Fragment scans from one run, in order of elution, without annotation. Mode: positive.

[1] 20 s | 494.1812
peaks <- data.frame(mz = c(195.0348, 227.1174, 269.1299, 271.1076, 287.1396, 331.1390, 333.1478, 434.1713, 458.1725, 476.1835),
  intensity = c(16, 23, 35, 15, 85, 26, 17, 32, 17, 100))

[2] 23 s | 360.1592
peaks <- data.frame(mz = c(112.8958, 201.9355, 203.9306, 212.8387, 229.1533, 262.7576, 262.9262, 263.0048, 263.1122, 360.1615),
  intensity = c(21, 42, 18, 14, 84, 26, 14, 12, 100, 24))

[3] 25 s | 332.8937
peaks <- data.frame(mz = c(136.9403, 218.9431, 234.9173, 300.9462, 332.8949),
  intensity = c(100, 6, 100, 4, 18))

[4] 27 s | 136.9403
peaks <- data.frame(mz = c(53.0449, 65.0399, 67.0588, 80.0533, 82.0296, 82.0675, 83.0354, 92.0518, 109.0743, 136.9405),
  intensity = c(5, 35, 13, 6, 7, 12, 4, 18, 6, 100))

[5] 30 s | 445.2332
peaks <- data.frame(mz = c(59.0636, 341.0070, 425.1372, 445.2343),
  intensity = c(36, 4, 26, 100))

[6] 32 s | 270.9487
peaks <- data.frame(mz = c(59.0594, 135.0804, 157.1135, 161.0703, 195.1424, 196.8753, 232.9913, 233.1557, 233.1899, 270.9496),
  intensity = c(6, 5, 5, 5, 6, 4, 100, 5, 13, 36))

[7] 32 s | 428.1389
peaks <- data.frame(mz = c(232.9922, 250.9708, 267.1210, 270.9459, 281.1031, 387.0099, 387.1398, 387.1803, 387.2768, 428.1411),
  intensity = c(18, 5, 5, 8, 6, 23, 9, 100, 5, 83))

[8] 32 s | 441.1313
peaks <- data.frame(mz = c(232.9975, 270.9483, 387.0071, 387.0974, 387.1327, 387.1808, 428.1403, 428.1945, 428.2766, 441.1313),
  intensity = c(6, 6, 24, 5, 6, 63, 100, 6, 10, 94))

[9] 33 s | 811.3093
peaks <- data.frame(mz = c(184.1548, 201.1804, 319.1436, 336.1704, 353.1967, 425.1357, 471.1564, 488.1808, 505.2113, 811.3057),
  intensity = c(6, 6, 8, 21, 13, 100, 5, 8, 56, 7))

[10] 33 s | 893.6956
peaks <- data.frame(mz = c(336.1696, 353.1937, 425.1351, 441.1285, 505.2090, 617.1747, 811.2081, 811.2932, 811.3309, 893.6987),
  intensity = c(6, 4, 99, 3, 19, 5, 4, 5, 3, 100))

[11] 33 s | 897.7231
peaks <- data.frame(mz = c(425.1349, 505.2101, 893.7032, 897.7281),
  intensity = c(18, 3, 59, 100))

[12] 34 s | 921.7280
peaks <- data.frame(mz = c(425.1357, 893.6970, 897.7251, 921.7307),
  intensity = c(4, 22, 100, 66))

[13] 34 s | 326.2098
peaks <- data.frame(mz = c(59.0506, 59.0647, 80.0498, 91.0310, 132.0784, 206.1105, 266.1538, 326.2098),
  intensity = c(3, 1, 4, 3, 14, 19, 14, 100))

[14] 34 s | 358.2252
peaks <- data.frame(mz = c(256.9637, 274.9776, 326.1475, 326.1830, 326.2098, 326.2506, 341.0942, 342.1978, 343.2033, 358.2299),
  intensity = c(4, 3, 2, 1, 12, 2, 2, 11, 3, 100))

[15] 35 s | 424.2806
peaks <- data.frame(mz = c(326.2077, 342.1979, 358.2282, 409.1638, 424.2831),
  intensity = c(5, 13, 69, 100, 21))

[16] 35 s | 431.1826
peaks <- data.frame(mz = c(195.0350, 237.0828, 342.1997, 343.2038, 358.2303, 409.1607, 424.2518, 424.2818, 424.3241, 425.1417),
  intensity = c(54, 75, 11, 7, 66, 100, 7, 46, 11, 8))

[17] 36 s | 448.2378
peaks <- data.frame(mz = c(281.1350, 387.1796, 399.1635, 415.2120, 432.1946, 432.2365, 443.1301, 443.2335, 443.3275, 443.3552),
  intensity = c(13, 18, 10, 93, 7, 29, 10, 100, 7, 15))

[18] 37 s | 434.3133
peaks <- data.frame(mz = c(59.0631, 119.0858, 135.0796, 136.0844, 282.1427, 283.1446, 389.1930, 416.2304, 417.2182, 434.3134),
  intensity = c(12, 3, 3, 3, 5, 4, 4, 8, 52, 100))

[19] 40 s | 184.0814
peaks <- data.frame(mz = c(82.9997, 101.0092, 111.0051, 119.0191, 124.0248, 142.0352, 143.0545, 149.0590, 161.0658, 184.0823),
  intensity = c(50, 100, 58, 25, 49, 24, 43, 19, 52, 12))

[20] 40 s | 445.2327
peaks <- data.frame(mz = c(59.0635, 295.1183, 356.2114, 372.2457, 399.2081, 415.2119, 415.2771, 445.2372),
  intensity = c(61, 2, 4, 29, 2, 50, 2, 100))

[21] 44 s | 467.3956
peaks <- data.frame(mz = c(59.0623, 149.0224, 177.0079, 201.0484, 219.0544, 241.1311, 277.0150, 279.0960, 279.2308, 467.3959),
  intensity = c(22, 43, 15, 42, 20, 15, 14, 100, 66, 16))

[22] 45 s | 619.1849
peaks <- data.frame(mz = c(473.2621, 496.1585, 555.1676, 560.1707, 614.1806, 619.1835),
  intensity = c(4, 4, 24, 4, 100, 44))

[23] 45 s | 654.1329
peaks <- data.frame(mz = c(473.2612, 496.1537, 555.1665, 558.1648, 559.1649, 560.1674, 614.1805, 618.1766, 619.1823),
  intensity = c(4, 4, 18, 4, 5, 15, 92, 4, 100))

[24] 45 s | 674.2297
peaks <- data.frame(mz = c(557.1620, 614.1809, 616.1757, 619.1837, 674.2284),
  intensity = c(5, 32, 100, 6, 17))

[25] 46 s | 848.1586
peaks <- data.frame(mz = c(557.1635, 616.1768, 810.2059, 848.1562),
  intensity = c(7, 100, 39, 18))

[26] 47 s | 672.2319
peaks <- data.frame(mz = c(370.2950, 555.1684, 610.1464, 614.1804, 654.1294, 672.2352),
  intensity = c(51, 4, 8, 100, 17, 18))

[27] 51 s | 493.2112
peaks <- data.frame(mz = c(175.0149, 242.2482, 290.2696, 331.1297, 377.0910, 387.1924, 395.1032, 433.1548, 451.1640, 493.2118),
  intensity = c(6, 27, 100, 25, 8, 13, 23, 8, 61, 47))

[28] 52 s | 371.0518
peaks <- data.frame(mz = c(59.0629, 116.9684, 143.1534, 159.0272, 195.0361, 234.9971, 268.9534, 295.0101, 329.0073, 371.0509),
  intensity = c(14, 16, 35, 12, 92, 11, 12, 8, 21, 100))

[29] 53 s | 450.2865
peaks <- data.frame(mz = c(195.0353, 371.0499, 384.3276, 385.3107, 402.3360, 403.3185, 420.3470, 437.2454, 437.3758, 450.2901),
  intensity = c(7, 15, 20, 34, 29, 8, 22, 6, 100, 84))

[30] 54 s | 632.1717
peaks <- data.frame(mz = c(498.1511, 557.1647, 616.1776, 632.1710),
  intensity = c(15, 72, 100, 30))

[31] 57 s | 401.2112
peaks <- data.frame(mz = c(59.0633, 401.2056),
  intensity = c(100, 81))

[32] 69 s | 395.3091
peaks <- data.frame(mz = c(187.1133, 201.0439, 253.1433, 258.9992, 271.1593, 277.0077, 301.1412, 301.2184, 353.9386, 395.3128),
  intensity = c(3, 5, 3, 5, 3, 7, 86, 13, 4, 100))

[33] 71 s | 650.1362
peaks <- data.frame(mz = c(184.0734, 544.3380, 550.3261, 568.3395, 650.1361),
  intensity = c(32, 12, 6, 100, 22))

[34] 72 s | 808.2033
peaks <- data.frame(mz = c(544.3335, 555.1607, 568.3398, 614.1812, 616.1752, 650.1368, 808.2109),
  intensity = c(4, 5, 42, 95, 4, 30, 100))

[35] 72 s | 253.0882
peaks <- data.frame(mz = c(59.0636, 116.9685, 134.9780, 152.9889, 195.0364, 253.0899),
  intensity = c(42, 40, 3, 3, 100, 5))

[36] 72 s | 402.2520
peaks <- data.frame(mz = c(173.1066, 187.1248, 195.0355, 253.0909, 273.1519, 327.2539, 344.1759, 372.2100, 386.3265, 402.2532),
  intensity = c(6, 6, 100, 11, 6, 4, 4, 16, 47, 33))

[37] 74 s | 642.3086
peaks <- data.frame(mz = c(385.2747, 520.3387, 526.2922, 582.2864, 642.3083),
  intensity = c(100, 12, 55, 5, 24))

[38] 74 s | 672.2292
peaks <- data.frame(mz = c(385.2732, 520.3375, 526.2566, 526.2910, 555.1666, 582.2802, 582.3080, 614.1824, 642.3077, 672.2361),
  intensity = c(93, 18, 8, 70, 7, 11, 10, 100, 79, 29))

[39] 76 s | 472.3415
peaks <- data.frame(mz = c(412.2804, 424.3426, 425.3456, 427.2966, 428.3857, 444.3285, 444.3556, 472.3405),
  intensity = c(3, 42, 76, 8, 6, 5, 10, 100))

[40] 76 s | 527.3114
peaks <- data.frame(mz = c(184.0717, 269.2276, 361.2723, 385.2719, 386.2758, 425.3452, 472.3408, 482.3265, 494.3251, 502.2928),
  intensity = c(4, 4, 100, 7, 54, 7, 11, 16, 22, 58))

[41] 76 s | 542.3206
peaks <- data.frame(mz = c(146.9805, 361.2726, 386.2776, 472.3368, 482.3239, 483.2444, 494.3235, 502.2888, 527.2935, 542.3181),
  intensity = c(8, 51, 58, 7, 7, 30, 19, 36, 35, 100))

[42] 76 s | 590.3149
peaks <- data.frame(mz = c(337.2757, 361.2745, 386.2749, 482.3248, 483.2476, 494.3218, 502.2940, 527.2876, 542.3202, 590.3211),
  intensity = c(10, 27, 26, 9, 41, 11, 22, 19, 100, 13))

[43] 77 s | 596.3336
peaks <- data.frame(mz = c(184.0729, 361.2710, 386.2774, 483.2472, 502.2892, 527.2899, 542.3210, 590.3188, 590.4305, 596.3329),
  intensity = c(69, 9, 16, 15, 6, 6, 41, 11, 7, 100))

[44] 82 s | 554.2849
peaks <- data.frame(mz = c(413.2688, 544.3392, 554.2872),
  intensity = c(100, 16, 65))

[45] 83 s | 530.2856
peaks <- data.frame(mz = c(184.0731, 389.2689, 502.3264, 520.3394, 530.2860),
  intensity = c(20, 21, 10, 100, 22))

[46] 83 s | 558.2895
peaks <- data.frame(mz = c(184.0733, 269.2238, 330.2861, 389.2706, 502.3347, 520.3405, 530.2361, 530.2887, 558.2888),
  intensity = c(6, 4, 3, 42, 9, 100, 9, 35, 12))

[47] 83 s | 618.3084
peaks <- data.frame(mz = c(184.0730, 389.2686, 499.2196, 520.3398, 530.2856, 558.2960, 559.1724, 570.3528, 572.3365, 618.3079),
  intensity = c(69, 11, 7, 37, 11, 16, 36, 56, 100, 45))

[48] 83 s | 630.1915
peaks <- data.frame(mz = c(520.3394, 557.1625, 558.2875, 559.1660, 570.3538, 571.1750, 572.3381, 618.1810, 618.3043, 630.1909),
  intensity = c(4, 7, 4, 16, 8, 4, 15, 96, 10, 100))

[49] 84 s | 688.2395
peaks <- data.frame(mz = c(557.1613, 559.1660, 617.1813, 617.4230, 618.1804, 628.1957, 630.1922, 634.4516, 678.4774, 688.2458),
  intensity = c(6, 4, 14, 4, 77, 6, 100, 22, 24, 16))

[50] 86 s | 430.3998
peaks <- data.frame(mz = c(59.0636, 195.0360, 319.2983, 336.3244, 337.3073, 354.3359, 355.3203, 371.0534, 372.3469, 430.4010),
  intensity = c(81, 7, 8, 12, 7, 43, 14, 10, 32, 100))

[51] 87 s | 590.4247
peaks <- data.frame(mz = c(184.0735, 247.2052, 291.2332, 447.2594, 478.3309, 496.3381, 573.3992, 590.4265),
  intensity = c(44, 4, 9, 5, 5, 89, 28, 100))

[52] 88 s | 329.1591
peaks <- data.frame(mz = c(139.0018, 171.0801, 187.1113, 195.0359, 213.1309, 237.0845, 269.1891),
  intensity = c(3, 5, 18, 100, 3, 57, 3))

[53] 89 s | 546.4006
peaks <- data.frame(mz = c(184.0732, 185.0806, 247.2058, 259.1544, 291.2325, 329.1610, 361.2213, 403.2330, 529.3722, 546.3956),
  intensity = c(31, 7, 3, 4, 5, 5, 3, 11, 26, 100))

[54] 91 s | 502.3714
peaks <- data.frame(mz = c(165.0910, 247.2052, 291.2323, 341.2679, 359.2061, 400.3421, 485.3467, 502.3704),
  intensity = c(4, 3, 6, 5, 15, 100, 39, 72))

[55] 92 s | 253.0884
peaks <- data.frame(mz = c(59.0638, 116.9682, 195.0359, 217.0179, 253.0892),
  intensity = c(46, 38, 100, 5, 8))

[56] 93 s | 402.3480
peaks <- data.frame(mz = c(85.0298, 195.0376, 195.1198, 319.2865, 363.3112, 380.2228, 380.3338, 385.2932, 385.3342, 402.3473),
  intensity = c(5, 3, 11, 8, 61, 6, 17, 61, 4, 100))

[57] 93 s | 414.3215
peaks <- data.frame(mz = c(165.0894, 271.1532, 319.2827, 363.3111, 380.3401, 385.2932, 397.2928, 402.2858, 402.3478, 414.3254),
  intensity = c(6, 37, 6, 44, 6, 37, 25, 5, 100, 13))

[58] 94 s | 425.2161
peaks <- data.frame(mz = c(165.0896, 271.1550, 363.3079, 385.2890, 397.2952, 402.3499, 408.3398, 414.3234, 414.3531, 425.2164),
  intensity = c(13, 54, 36, 32, 46, 100, 15, 27, 9, 20))

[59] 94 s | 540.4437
peaks <- data.frame(mz = c(271.1542, 315.1823, 385.2917, 397.2939, 402.3438, 425.2076, 425.3496, 441.3190, 458.3497, 540.4407),
  intensity = c(24, 70, 24, 23, 58, 31, 58, 79, 100, 21))

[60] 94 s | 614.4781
peaks <- data.frame(mz = c(415.2837, 441.3193, 496.1544, 497.3411, 498.3449, 540.4466, 555.1673, 556.3010, 597.4565, 614.4805),
  intensity = c(100, 15, 13, 13, 58, 17, 75, 49, 14, 76))

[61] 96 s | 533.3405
peaks <- data.frame(mz = c(184.0721, 313.2727, 363.2970, 419.2575, 478.3294, 496.3404, 504.3076, 504.3442, 533.3355),
  intensity = c(27, 7, 4, 3, 38, 100, 4, 42, 5))

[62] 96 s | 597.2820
peaks <- data.frame(mz = c(184.0734, 313.2731, 363.2896, 472.9740, 478.3330, 496.3358, 504.3455, 533.1842, 533.3799, 597.2849),
  intensity = c(6, 4, 4, 5, 17, 58, 20, 7, 5, 100))

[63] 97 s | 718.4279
peaks <- data.frame(mz = c(184.0714, 478.3335, 496.3409, 504.3290, 504.3504, 524.3497, 597.2807, 597.3809, 615.1882, 718.4307),
  intensity = c(32, 14, 32, 7, 6, 6, 100, 6, 11, 85))

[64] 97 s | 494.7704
peaks <- data.frame(mz = c(170.0605, 177.1102, 184.0757, 195.0382, 283.1718, 465.3773, 482.3282, 482.3679, 482.4081),
  intensity = c(7, 15, 4, 10, 71, 89, 6, 4, 100))

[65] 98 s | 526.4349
peaks <- data.frame(mz = c(184.0728, 327.2010, 504.3458, 509.4034, 522.3531, 526.4300),
  intensity = c(43, 5, 5, 10, 100, 26))

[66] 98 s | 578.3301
peaks <- data.frame(mz = c(104.1071, 184.0746, 327.2023, 480.2948, 509.4020, 518.3068, 522.3561, 526.4327, 560.3260, 578.3288),
  intensity = c(6, 3, 8, 4, 10, 6, 34, 32, 3, 100))

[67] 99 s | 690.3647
peaks <- data.frame(mz = c(184.0726, 478.2601, 478.3282, 496.3394, 534.2880, 594.3062, 594.3759, 630.1841, 632.1715, 690.3707),
  intensity = c(10, 4, 6, 100, 5, 44, 5, 4, 3, 16))

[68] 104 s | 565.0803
peaks <- data.frame(mz = c(195.0354, 310.9968, 329.0076, 371.0537, 495.3864, 512.4166, 565.0799),
  intensity = c(25, 6, 12, 100, 11, 24, 8))

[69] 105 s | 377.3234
peaks <- data.frame(mz = c(57.0733, 59.0631, 71.0885, 89.0609, 177.1125, 195.1236, 256.9648, 274.9750, 292.9851, 377.3251),
  intensity = c(3, 3, 2, 2, 3, 19, 18, 23, 6, 100))

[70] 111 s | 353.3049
peaks <- data.frame(mz = c(151.0957, 232.9839, 282.2816, 293.0051, 333.2679, 333.2996, 335.2935, 336.3036, 350.3287, 353.3079),
  intensity = c(10, 4, 11, 4, 4, 100, 39, 3, 16, 6))

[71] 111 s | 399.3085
peaks <- data.frame(mz = c(195.0359, 333.2996, 335.2921, 336.3336, 338.2072, 350.3233, 363.3097, 380.3407, 391.3516, 399.3073),
  intensity = c(4, 20, 9, 5, 6, 5, 37, 7, 14, 100))

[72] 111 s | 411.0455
peaks <- data.frame(mz = c(59.0634, 217.0173, 333.2959, 335.2938, 363.3092, 380.3398, 391.3525, 399.2458, 399.3069, 411.0446),
  intensity = c(7, 100, 5, 6, 16, 5, 8, 7, 79, 12))

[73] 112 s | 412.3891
peaks <- data.frame(mz = c(59.0632, 217.0177, 218.0206, 299.1628, 333.2971, 350.3207, 363.3098, 391.3590, 399.3090, 412.3850),
  intensity = c(35, 100, 9, 4, 4, 4, 11, 9, 51, 20))

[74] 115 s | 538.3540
peaks <- data.frame(mz = c(184.0732, 327.2888, 473.2634, 478.1858, 480.3439, 532.3372, 538.3483),
  intensity = c(28, 6, 47, 8, 23, 100, 40))

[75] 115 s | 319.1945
peaks <- data.frame(mz = c(56.9690, 71.0868, 89.0605, 151.0947, 153.0210, 185.0457, 217.0168, 217.1191, 319.1938),
  intensity = c(3, 4, 3, 11, 4, 4, 61, 4, 100))

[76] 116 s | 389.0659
peaks <- data.frame(mz = c(116.9678, 195.0359, 319.1935, 319.2875, 336.3232, 371.0538, 389.0637),
  intensity = c(12, 100, 4, 15, 7, 17, 4))

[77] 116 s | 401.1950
peaks <- data.frame(mz = c(195.0357, 319.1970, 319.2837, 319.3011, 336.3273, 371.0546, 389.0661, 401.1965),
  intensity = c(100, 5, 6, 3, 5, 18, 6, 12))

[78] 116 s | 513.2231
peaks <- data.frame(mz = c(184.0717, 185.0765, 186.0765, 195.0348, 319.1928, 371.0547, 401.1978, 414.3584, 495.3552, 513.2223),
  intensity = c(24, 14, 13, 19, 7, 9, 14, 100, 14, 45))

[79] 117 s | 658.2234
peaks <- data.frame(mz = c(511.3604, 512.3605, 513.2266, 513.3635, 570.1686, 570.3538, 570.4547, 616.1785, 617.1770, 658.2224),
  intensity = c(18, 100, 10, 36, 23, 15, 29, 16, 87, 58))

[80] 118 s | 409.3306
peaks <- data.frame(mz = c(151.0753, 163.0748, 165.0908, 177.0903, 279.1956, 283.2637, 293.2109, 371.0547, 402.3573, 409.3329),
  intensity = c(23, 11, 27, 20, 12, 48, 11, 19, 41, 100))

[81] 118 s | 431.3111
peaks <- data.frame(mz = c(151.0762, 165.0901, 177.0894, 195.0350, 237.0831, 251.1666, 283.2645, 402.3612, 409.3309, 431.3132),
  intensity = c(13, 15, 18, 47, 70, 16, 24, 27, 92, 100))

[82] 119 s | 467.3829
peaks <- data.frame(mz = c(59.0636, 239.1496, 266.2844, 284.2949, 364.2615, 420.2872, 421.3531, 438.2962, 438.3795, 467.3841),
  intensity = c(11, 3, 29, 17, 3, 14, 3, 100, 4, 14))

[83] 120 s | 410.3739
peaks <- data.frame(mz = c(59.0633, 149.0221, 151.0775, 152.0782, 165.0897, 166.0952, 177.0910, 220.1478, 262.1947, 410.3735),
  intensity = c(100, 7, 4, 5, 5, 5, 6, 6, 5, 46))

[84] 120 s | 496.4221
peaks <- data.frame(mz = c(104.1090, 184.0735, 195.0364, 283.1731, 374.3174, 410.3365, 410.3714, 433.2718, 478.3308, 492.3434),
  intensity = c(6, 55, 5, 15, 7, 22, 45, 8, 8, 100))

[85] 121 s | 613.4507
peaks <- data.frame(mz = c(433.2003, 463.2159, 489.2282, 492.2761, 510.3555, 548.3076, 548.3688, 594.3714, 608.3217, 613.4550),
  intensity = c(5, 5, 6, 8, 7, 22, 6, 11, 100, 27))

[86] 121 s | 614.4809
peaks <- data.frame(mz = c(463.2125, 492.2765, 510.3580, 532.3364, 548.3060, 555.1697, 594.3746, 597.4536, 608.3234, 614.4763),
  intensity = c(5, 13, 8, 6, 23, 11, 16, 7, 100, 59))

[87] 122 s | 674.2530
peaks <- data.frame(mz = c(184.0733, 548.3132, 557.1618, 608.3228, 613.4550, 614.1799, 614.4810, 616.1757, 646.2766, 646.4060),
  intensity = c(6, 4, 4, 16, 7, 36, 12, 100, 7, 22))

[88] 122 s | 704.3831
peaks <- data.frame(mz = c(184.0725, 510.3545, 557.1652, 608.3221, 614.1817, 614.4821, 616.1758, 646.4069, 674.2266, 704.3854),
  intensity = c(6, 55, 7, 7, 17, 5, 100, 10, 16, 9))

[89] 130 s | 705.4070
peaks <- data.frame(mz = c(184.0733, 283.2656, 337.2743, 355.2850, 372.3493, 476.2317, 518.3583, 536.3713, 536.4778, 705.4111),
  intensity = c(26, 16, 14, 11, 22, 14, 16, 100, 24, 13))

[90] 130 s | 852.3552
peaks <- data.frame(mz = c(511.3617, 536.3720, 557.1643, 616.1755, 617.1716, 658.2223, 705.4124, 705.4544, 705.4875, 852.3555),
  intensity = c(2, 9, 2, 23, 2, 5, 3, 2, 2, 100))

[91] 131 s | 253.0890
peaks <- data.frame(mz = c(59.0639, 116.9686, 195.0364, 237.0847, 253.0896),
  intensity = c(38, 34, 100, 5, 7))

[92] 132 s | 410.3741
peaks <- data.frame(mz = c(59.0642, 149.0229, 195.0360, 371.0556, 389.0695, 410.3741),
  intensity = c(21, 4, 100, 25, 7, 22))

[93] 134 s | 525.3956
peaks <- data.frame(mz = c(184.0733, 185.0762, 507.3635),
  intensity = c(100, 27, 9))

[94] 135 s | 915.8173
peaks <- data.frame(mz = c(59.0636, 184.0728, 185.0773, 507.3663, 525.3745, 915.8134),
  intensity = c(3, 24, 7, 7, 100, 52))

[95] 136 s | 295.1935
peaks <- data.frame(mz = c(56.9681, 71.9546, 101.1086, 116.9674, 134.9785, 195.0354, 196.0429, 237.0823, 253.1344, 295.1933),
  intensity = c(3, 2, 3, 10, 3, 58, 3, 60, 2, 100))

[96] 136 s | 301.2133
peaks <- data.frame(mz = c(177.1589, 195.0355, 237.0821, 241.0016, 241.1155, 293.0673, 295.1949, 295.2346, 295.2652, 301.2154),
  intensity = c(3, 98, 100, 4, 4, 3, 96, 4, 6, 61))

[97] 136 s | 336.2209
peaks <- data.frame(mz = c(195.0360, 237.0849, 295.1942, 301.2118, 313.2063, 331.2148),
  intensity = c(12, 14, 59, 18, 100, 9))

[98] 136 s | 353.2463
peaks <- data.frame(mz = c(148.8891, 232.9830, 237.0827, 295.1944, 301.2132, 311.0144, 313.2051, 331.2131, 336.2209, 336.2969),
  intensity = c(8, 7, 7, 46, 16, 11, 100, 17, 7, 11))

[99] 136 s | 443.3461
peaks <- data.frame(mz = c(148.8869, 250.9966, 269.0060, 295.1957, 301.2130, 311.0229, 313.2054, 331.2110, 336.3018, 353.2410),
  intensity = c(11, 12, 19, 34, 11, 10, 100, 19, 21, 20))

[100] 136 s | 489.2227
peaks <- data.frame(mz = c(232.9817, 250.9938, 269.0054, 295.1938, 301.2147, 313.2037, 331.2108, 336.2971, 443.3340, 489.2213),
  intensity = c(21, 28, 23, 15, 16, 80, 14, 19, 43, 100))

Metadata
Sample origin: Rattus norvegicus
Preparation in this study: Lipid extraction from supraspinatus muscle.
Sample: material: supraspinatus muscle; setting: right shoulder; health: rotator cuff tear; time: 60 days after surgery
Title: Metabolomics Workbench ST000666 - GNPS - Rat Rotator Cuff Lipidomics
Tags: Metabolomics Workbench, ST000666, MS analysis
